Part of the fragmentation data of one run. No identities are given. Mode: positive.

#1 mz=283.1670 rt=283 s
#m/z,Height
163.072,0.03
177.089,1.00
178.091,0.11
207.099,0.24
208.100,0.03
253.141,0.03

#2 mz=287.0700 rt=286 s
#m/z,Height
107.089,0.14
111.087,0.14
139.039,1.00
151.040,0.30
160.056,0.17
163.073,0.18
163.987,0.09
164.071,0.14
165.023,0.09
167.032,0.15
168.918,0.09
171.077,0.22
173.097,0.11
187.148,0.14
195.090,0.09
197.000,0.10
205.049,0.13
208.089,0.10
223.108,0.09
225.020,0.11
225.101,0.11
227.031,0.10
231.061,0.14
233.160,0.10
242.045,0.10
247.146,0.09
249.048,0.38
273.178,0.29

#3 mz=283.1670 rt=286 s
#m/z,Height
85.033,0.02
109.105,0.03
112.024,0.03
130.975,0.02
146.067,0.02
150.103,0.03
160.976,0.03
161.000,0.02
163.983,0.02
177.088,1.00
178.091,0.16
200.202,0.03
201.158,0.02
203.002,0.02
204.979,0.02
207.100,0.24
213.899,0.04
234.097,0.04
243.045,0.02
243.114,0.02
244.123,0.02
244.136,0.02
251.156,0.02
253.092,0.03
253.141,0.02
253.153,0.03
261.077,0.03
268.091,0.04

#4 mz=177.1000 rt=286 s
#m/z,Height
56.964,0.12
69.043,0.12
90.012,0.05
91.985,0.06
92.969,0.06
93.037,0.07
93.072,0.05
93.975,0.08
95.086,0.07
96.058,0.06
96.962,0.15
97.992,0.18
98.961,1.00
98.982,0.08
114.051,0.04
118.089,0.05
120.985,0.08
121.066,0.06
125.058,0.10
131.084,0.10
135.034,0.05
137.964,0.13
139.984,0.11
139.994,0.13
149.022,0.09
149.062,0.05
150.079,0.04
160.052,0.06

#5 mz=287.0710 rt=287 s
#m/z,Height
57.016,0.14
109.032,0.20
123.045,0.40
135.118,0.16
136.020,0.16
139.030,0.30
139.038,1.00
153.020,0.17
163.075,0.24
165.058,0.13
179.069,0.21
188.068,0.13
195.008,0.14
203.985,0.13
206.934,0.17
209.074,0.16
214.094,0.14
257.130,0.22
259.069,0.12
267.063,0.16
283.698,0.22

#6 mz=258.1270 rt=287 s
#m/z,Height
136.933,0.16
166.980,0.03
167.975,0.04
169.991,0.03
174.127,0.02
179.965,0.03
184.111,0.03
188.069,0.03
194.009,0.14
194.020,0.04
195.013,0.57
196.006,1.00
196.998,0.05
197.010,0.08
202.084,0.04
202.124,0.05
212.108,0.04
228.094,0.02
229.135,0.03
230.118,0.28
231.124,0.06

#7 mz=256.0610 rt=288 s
#m/z,Height
165.978,0.04
167.994,0.02
194.010,1.00
195.012,0.12
196.005,0.09

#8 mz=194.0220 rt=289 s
#m/z,Height
72.937,0.06
110.073,0.07
111.969,0.03
113.964,0.24
135.044,0.12
136.022,0.10
138.067,1.00
139.069,0.07
160.024,0.04
164.071,0.08
165.979,0.26

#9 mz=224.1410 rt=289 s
#m/z,Height
58.065,0.05
60.082,0.04
79.055,0.09
91.057,0.02
93.071,0.39
94.070,0.06
97.969,0.04
99.969,0.02
101.950,0.28
101.976,0.02
119.051,0.05
121.065,0.30
122.071,0.04
137.966,0.05
141.936,0.02
141.958,0.03
165.055,1.00
166.062,0.13
167.067,0.03

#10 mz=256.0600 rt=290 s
#m/z,Height
136.932,0.03
165.978,0.04
167.995,0.02
194.010,1.00
195.012,0.13
196.006,0.09

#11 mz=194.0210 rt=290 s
#m/z,Height
71.953,0.06
72.938,0.08
110.070,0.06
113.964,0.21
115.965,0.02
135.046,0.15
138.067,1.00
139.069,0.09
164.072,0.02
165.979,0.02

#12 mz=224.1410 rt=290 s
#m/z,Height
58.065,0.03
60.082,0.03
79.053,0.08
91.054,0.02
93.070,0.32
94.075,0.04
97.968,0.06
101.950,0.17
119.051,0.07
121.066,0.30
137.966,0.06
138.972,0.02
141.961,0.03
142.976,0.04
165.055,1.00
166.059,0.09
182.962,0.04

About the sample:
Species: Camellia sinensis
Material: green tea
Project: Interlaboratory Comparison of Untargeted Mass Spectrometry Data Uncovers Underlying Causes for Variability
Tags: natural products, green tea, comparison
